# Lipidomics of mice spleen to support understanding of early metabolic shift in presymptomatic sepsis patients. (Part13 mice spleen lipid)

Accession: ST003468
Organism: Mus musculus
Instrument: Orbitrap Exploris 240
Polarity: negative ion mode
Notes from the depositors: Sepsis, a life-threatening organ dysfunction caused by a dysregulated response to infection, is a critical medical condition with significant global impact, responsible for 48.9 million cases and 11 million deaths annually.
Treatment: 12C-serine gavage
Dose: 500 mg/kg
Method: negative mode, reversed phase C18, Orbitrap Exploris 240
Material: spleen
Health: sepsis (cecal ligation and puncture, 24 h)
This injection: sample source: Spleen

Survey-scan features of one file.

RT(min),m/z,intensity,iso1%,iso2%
6.17,947.114,2.4e5,-,-
6.17,963.190,2.4e5,-,-
6.17,219.307,1.9e5,-,-
6.18,897.203,9.7e5,-,-
6.18,979.134,7.1e5,49,-
6.18,316.075,6.8e5,-,-
6.18,931.134,3.7e5,-,-
6.19,952.175,8.9e5,-,-
6.19,993.049,4.1e5,-,-
6.19,998.160,3.7e5,-,-
6.19,960.135,2.9e5,-,-
6.19,919.183,2.4e5,-,-
6.19,1017.160,2.0e5,-,-
6.20,1028.113,2.5e5,-,-
6.20,921.180,2.4e5,-,-
6.20,1007.149,2.1e5,-,-
6.22,994.048,7.4e5,71,76
6.22,1016.086,5.5e5,82,-
6.22,979.077,3.6e5,-,-
6.22,1020.081,2.6e5,-,-
6.22,953.121,1.7e5,-,-
6.22,762.528,1.7e5,-,-
6.22,989.107,1.6e5,-,-
6.22,863.162,1.5e5,-,-
6.23,992.049,5.6e5,-,-
6.23,823.549,5.4e5,-,-
6.23,980.077,3.6e5,-,-
6.23,954.077,1.9e5,-,-
6.23,920.184,1.6e5,-,-
6.23,1004.089,1.3e5,-,-
6.24,981.077,5.1e5,65,-
6.26,769.148,2.4e5,-,-
6.27,768.188,3.0e5,60,-
6.27,771.517,2.2e5,-,-
6.27,802.550,2.1e5,-,-
6.27,833.118,2.0e5,-,-
6.28,849.120,2.1e5,-,-
6.28,766.096,1.8e5,-,-
6.28,321.904,1.6e5,-,-
6.29,755.175,6.8e5,-,-
6.29,725.143,5.0e5,43,-
6.29,806.041,3.7e5,65,-
6.29,868.048,3.6e5,-,-
6.29,774.143,2.4e5,68,-
6.29,834.116,2.2e5,-,-
6.29,720.107,1.7e5,-,-
6.29,417.071,1.4e5,-,-
6.29,848.009,1.4e5,-,-
6.30,831.094,4.4e5,32,-
6.30,831.042,4.3e5,69,73
6.30,816.071,4.0e5,62,-
6.30,742.155,3.6e5,73,75
6.30,757.173,3.2e5,51,-
6.30,813.192,2.7e5,68,54
6.30,846.010,2.1e5,-,-
6.30,878.077,2.0e5,-,-
6.30,841.070,2.0e5,72,-
6.30,754.178,1.7e5,-,-
6.30,343.994,1.2e5,-,-
6.31,1367.351,5.2e5,104,-
6.31,771.147,5.0e5,55,85
6.31,773.068,3.9e5,68,85
6.31,843.148,1.9e5,-,-
6.31,842.147,1.7e5,-,-
6.31,850.120,1.5e5,-,-
6.31,844.014,1.3e5,-,-
6.31,773.203,1.3e5,-,-
6.32,639.127,4.2e5,37,44
6.32,871.533,4.0e5,44,-
6.32,942.022,3.3e5,-,-
6.32,870.046,2.7e5,62,-
6.32,524.081,2.5e5,-,-
6.32,869.049,2.3e5,-,-
6.32,962.534,2.1e5,-,-
6.32,1024.505,2.0e5,-,-
6.32,826.100,1.7e5,-,-
6.32,868.132,1.4e5,-,-
6.32,832.119,1.4e5,-,-
6.33,894.547,5.9e5,47,-
6.33,756.175,4.2e5,-,-
6.33,944.020,3.8e5,83,-
6.33,753.540,2.2e5,-,-
6.33,808.512,1.7e5,-,-
6.33,857.058,1.6e5,-,-
6.35,893.155,9.1e5,84,90
6.35,956.518,3.5e5,48,-
6.35,843.542,2.7e5,45,-
6.35,816.531,1.5e5,-,-
6.36,933.125,8.5e5,86,72
6.36,1009.128,3.4e5,86,69
6.36,853.134,2.8e5,70,94
6.36,1028.049,2.8e5,79,-
6.36,943.022,2.5e5,-,-
6.36,880.154,2.4e5,-,-
6.36,812.544,2.1e5,-,-
6.36,930.132,1.3e5,-,-
6.37,952.051,8.5e5,81,101
6.37,963.073,4.6e5,85,34
6.37,931.148,2.6e5,69,-
6.37,803.101,1.6e5,-,-
6.37,885.549,1.6e5,-,-
6.37,882.152,1.5e5,-,-
6.37,805.102,1.3e5,54,-
6.38,1007.148,2.8e5,-,-
6.38,493.242,2.7e5,-,-
6.39,1030.049,2.4e5,-,-
6.40,210.950,5.8e5,-,-
6.40,784.513,3.2e5,49,25
6.41,712.492,3.1e5,43,-
6.41,341.049,2.5e5,-,-
6.41,299.002,2.4e5,-,-
6.41,257.819,1.8e5,-,-
6.41,255.822,1.6e5,-,-
6.42,219.845,6.8e5,-,-
6.42,221.842,4.8e5,-,-
6.43,205.840,4.2e5,-,-
6.43,207.837,4.1e5,-,-
6.43,221.025,3.7e5,-,-
6.43,261.892,2.1e5,-,-
6.43,229.874,1.7e5,-,-
6.43,769.148,1.4e5,58,-
6.43,263.889,1.3e5,-,-
6.43,204.974,1.3e5,-,-
6.44,209.834,1.6e5,-,-
6.45,249.978,7.7e5,-,-
6.45,235.926,7.2e5,-,-
6.45,215.868,5.4e5,-,-
6.45,225.897,4.7e5,-,-
6.45,239.949,4.5e5,-,-
6.45,217.866,3.1e5,-,-
6.45,229.920,3.1e5,-,-
6.45,231.917,2.1e5,-,-
6.45,231.932,1.7e5,-,-
6.45,205.988,1.7e5,-,-
6.45,778.044,1.6e5,64,104
6.45,502.138,1.5e5,-,-
6.45,303.939,1.4e5,-,-
6.45,313.968,1.4e5,-,-
6.51,863.162,4.8e5,82,59
6.51,775.140,2.5e5,-,-
6.52,816.071,1.0e6,-,-
6.52,773.533,7.7e5,55,-
6.52,771.145,7.1e5,65,79
6.52,831.044,6.3e5,-,-
6.52,841.071,6.0e5,65,-
6.52,806.041,4.2e5,56,-
6.53,833.043,5.6e5,-,-
6.53,835.114,3.8e5,-,-
6.53,781.066,3.3e5,-,-
6.53,845.079,1.9e5,-,-
6.54,868.048,8.3e5,75,81
6.54,826.100,7.2e5,81,-
6.54,754.177,5.6e5,-,-
6.54,201.071,4.7e5,-,-
6.54,774.143,4.6e5,-,-
6.54,783.100,3.3e5,-,-
6.55,661.108,8.5e5,64,64
6.55,878.077,7.7e5,66,49
6.55,1421.263,6.8e5,96,-
6.55,817.071,6.5e5,-,-
6.55,611.132,5.9e5,45,57
6.55,567.088,5.6e5,-,-
6.55,849.121,5.5e5,-,-
6.55,876.575,5.1e5,79,-
6.55,742.155,4.2e5,-,-
6.55,1420.264,3.8e5,-,-
6.55,227.493,3.8e5,-,-
6.55,768.189,3.5e5,-,-
6.56,523.081,7.5e5,-,-
6.56,751.160,7.4e5,63,62
6.56,896.082,4.1e5,-,-
6.57,203.074,6.5e5,-,-
6.58,833.090,5.2e5,-,-
6.59,203.082,7.7e5,-,-
6.61,897.153,6.2e5,-,-
6.61,805.103,5.3e5,-,-
6.61,592.194,4.4e5,-,-
6.61,553.232,3.6e5,-,-
6.61,555.229,3.1e5,-,-
6.61,591.198,2.0e5,-,-
6.62,842.146,8.0e5,80,-
6.62,365.883,2.2e5,-,-
6.63,485.272,2.6e5,-,-
6.64,215.868,7.8e5,-,-
6.64,239.949,6.8e5,-,-
6.64,225.897,6.4e5,-,-
6.64,569.195,6.2e5,32,66
6.64,242.944,5.7e5,-,-
6.64,217.865,5.4e5,-,-
6.64,544.194,4.7e5,29,-
6.64,229.921,3.5e5,-,-
6.64,560.212,3.2e5,-,-
6.64,486.279,2.4e5,-,-
6.64,624.206,2.2e5,-,-
6.64,378.918,2.1e5,-,-
6.64,575.357,1.8e5,-,-
6.65,221.025,1.1e6,-,-
6.65,325.184,5.5e5,23,-
6.65,590.333,5.5e5,-,-
6.65,440.889,4.4e5,-,-
6.65,339.199,3.1e5,-,-
6.65,297.153,2.9e5,-,-
6.65,248.960,2.8e5,-,-
6.65,514.276,2.5e5,-,-
6.65,931.678,2.4e5,55,-
6.65,246.852,1.9e5,-,-
6.65,887.671,1.8e5,80,-
6.65,604.219,1.7e5,-,-
6.65,434.872,1.5e5,-,-
6.65,597.304,1.5e5,-,-
6.65,530.353,1.4e5,-,-
6.66,421.226,7.7e5,21,-
6.66,311.169,5.0e5,25,-
6.66,599.228,3.4e5,-,-
6.66,508.876,1.9e5,-,-
6.67,610.254,6.2e5,43,40
6.67,531.350,4.9e5,32,-
6.67,530.270,2.3e5,41,-
6.67,544.350,2.1e5,-,-
6.67,231.917,2.0e5,-,-
6.67,554.222,1.9e5,-,-
6.67,609.257,1.5e5,-,-
6.67,620.282,1.2e5,-,-
6.68,545.347,4.0e5,32,-
6.68,953.122,3.2e5,90,86
6.68,877.126,2.8e5,88,70
6.68,880.213,2.2e5,-,-
6.68,968.174,2.0e5,87,55
6.68,343.994,1.9e5,-,-
6.68,491.359,1.8e5,-,-
6.68,297.047,1.8e5,-,-
6.69,885.549,2.3e5,40,-
6.69,967.174,1.9e5,-,-
6.70,737.536,4.5e5,42,40
6.70,239.903,1.5e5,-,-
6.70,1007.480,1.3e5,53,-
6.71,223.028,5.3e5,-,-
6.71,893.493,1.4e5,53,51
6.73,799.525,1.8e5,-,-
6.73,884.543,1.3e5,-,-
6.73,951.527,1.3e5,42,-
6.74,815.553,1.1e6,45,12
6.74,877.524,6.7e5,44,13
6.74,945.510,3.3e5,50,20
6.74,805.524,1.6e5,42,38
6.75,892.488,2.1e5,-,-
6.75,764.555,1.8e5,-,-
6.75,1013.497,1.6e5,53,-
6.76,727.107,8.2e5,66,54
6.77,933.126,4.1e5,65,52
6.77,962.079,3.2e5,86,72
6.77,883.539,3.1e5,-,-
6.77,976.131,1.7e5,85,-
6.77,853.134,1.3e5,86,85
6.78,909.550,5.5e5,52,22
6.78,952.051,2.4e5,82,86
6.78,799.138,1.6e5,79,-
6.79,738.507,8.3e5,41,-
6.79,969.102,1.4e5,-,-
6.80,918.547,4.9e5,54,26
6.80,980.517,2.7e5,57,27
6.80,932.134,2.6e5,-,-
6.80,840.532,1.7e5,46,51
6.81,947.177,2.8e5,91,70
6.81,966.104,2.3e5,89,-
6.81,986.534,1.4e5,49,-
6.82,1048.506,1.8e5,54,30
6.83,803.104,7.7e5,77,-
6.85,1038.078,3.3e5,-,-
6.85,1040.077,2.2e5,-,-
6.85,968.102,1.9e5,-,-
6.85,801.130,1.4e5,-,-
6.85,204.974,1.4e5,-,-
6.86,956.150,3.9e5,70,63
6.86,929.132,3.7e5,79,104
6.86,806.104,2.5e5,54,23
6.86,956.071,1.4e5,-,-
6.87,1007.148,9.7e5,84,84
6.87,770.512,8.2e5,45,19
6.87,1011.128,3.8e5,54,25
6.88,1028.050,4.1e5,93,102
6.88,1039.079,2.7e5,-,-
6.88,1041.077,1.3e5,-,-
6.88,303.939,1.3e5,-,-
6.89,958.073,1.7e5,69,49
6.90,341.049,2.9e5,-,-
6.90,818.516,2.6e5,51,11
6.90,1020.019,1.9e5,63,65
6.90,1018.022,1.4e5,91,-
6.91,261.892,2.5e5,-,-
6.91,880.486,1.4e5,55,-
6.92,207.837,3.8e5,-,-
6.92,205.840,3.5e5,-,-
6.92,263.889,1.5e5,-,-
6.92,209.834,1.4e5,-,-
6.96,810.528,3.4e5,55,21
6.99,850.623,1.4e5,40,-
7.01,221.842,5.6e5,-,-
7.01,788.522,1.8e5,53,21
7.01,1083.158,1.2e5,80,-
7.02,876.575,9.2e5,53,16
7.02,877.124,2.6e5,77,77
7.02,967.174,1.9e5,94,76
7.03,856.510,5.9e5,51,20
7.03,918.481,4.3e5,58,20
7.03,986.468,2.6e5,55,18
7.03,257.819,2.6e5,-,-
7.04,219.845,8.2e5,-,-
7.04,492.109,2.3e5,24,80
7.04,734.497,2.2e5,42,-
7.04,924.498,2.1e5,49,16
7.04,979.451,1.7e5,56,-
7.04,223.839,1.2e5,-,-
7.07,255.822,2.5e5,-,-
7.07,773.579,1.7e5,43,-
7.10,836.581,4.7e5,51,-
7.10,902.591,3.6e5,54,13
7.15,888.059,4.6e5,64,65
7.15,906.502,4.2e5,57,17
7.15,886.060,3.3e5,78,-
7.15,766.515,3.0e5,-,-
7.15,974.488,2.7e5,50,-
7.15,710.193,2.2e5,55,83
7.15,862.197,1.6e5,-,-
7.15,793.534,1.4e5,51,-
7.16,916.146,9.3e5,74,-
7.16,844.531,7.8e5,48,12
7.16,859.198,4.2e5,72,63
7.16,720.222,4.0e5,60,52
7.16,919.146,2.8e5,-,-
7.16,912.519,2.6e5,46,16
7.16,946.071,1.9e5,81,-
7.16,920.165,1.9e5,82,90
7.16,901.245,1.8e5,64,40
7.16,931.201,1.5e5,69,51
7.16,828.507,1.5e5,48,-
7.16,904.125,1.3e5,89,-
7.18,701.297,3.6e5,53,28
7.18,956.101,3.3e5,66,81
7.18,937.176,2.6e5,70,49
7.18,948.069,2.5e5,62,52
7.19,863.160,2.7e5,88,77
7.19,815.232,2.4e5,75,66
7.19,730.250,2.1e5,55,-
7.19,930.199,1.4e5,-,-
7.19,966.130,1.2e5,-,-
7.20,918.146,5.3e5,-,-
7.20,931.146,1.7e5,72,89
7.21,861.552,2.2e5,-,-
7.21,736.492,2.1e5,49,-
7.22,727.107,3.1e5,71,54
7.23,817.158,6.5e5,71,61
7.23,585.329,5.1e5,46,21
7.23,1083.494,4.1e5,57,-
7.23,1021.523,3.7e5,-,-
7.23,1005.494,1.5e5,65,-
7.23,985.471,1.4e5,-,-
7.23,1151.480,1.2e5,-,-
7.24,983.517,2.3e5,43,-
7.24,804.106,2.0e5,-,-
7.24,1030.466,1.4e5,-,-
7.25,893.154,7.7e5,80,71
7.25,1015.507,7.2e5,62,24
7.25,803.103,2.4e5,-,-
7.25,371.066,2.1e5,-,-
7.25,805.104,1.6e5,63,-
7.25,943.507,1.6e5,63,58
7.26,1001.519,2.3e5,60,-
7.26,297.047,2.0e5,28,22
7.26,969.511,1.9e5,75,-
7.26,1022.526,1.8e5,-,-
7.26,801.126,1.6e5,73,-
7.27,877.214,3.1e5,83,65
7.27,231.932,2.2e5,-,-
7.29,760.513,5.4e5,-,-
7.29,491.359,2.4e5,-,-
7.30,1028.233,1.9e5,76,46
7.30,940.540,1.7e5,-,-
7.31,956.517,9.7e5,-,-
7.31,830.494,4.6e5,51,-
7.31,892.464,3.2e5,46,-
7.31,1027.229,1.7e5,-,-
7.31,1085.477,1.4e5,-,-
7.32,804.197,4.3e5,67,34
7.32,878.523,3.1e5,50,15
7.32,910.522,2.2e5,-,-
7.32,1017.484,1.6e5,63,-
7.33,816.531,6.6e5,54,41
7.33,962.534,3.5e5,63,21
7.33,843.550,2.7e5,-,-
7.33,884.518,2.3e5,-,-
7.33,1086.475,2.0e5,54,-
7.33,946.491,2.0e5,46,32
7.33,1031.536,1.7e5,65,-
7.33,890.251,1.5e5,70,49
7.33,1154.464,1.4e5,60,-
7.34,957.521,5.1e5,32,10
7.34,803.196,4.6e5,-,-
7.34,1024.504,4.5e5,62,19
7.34,761.516,2.5e5,-,-
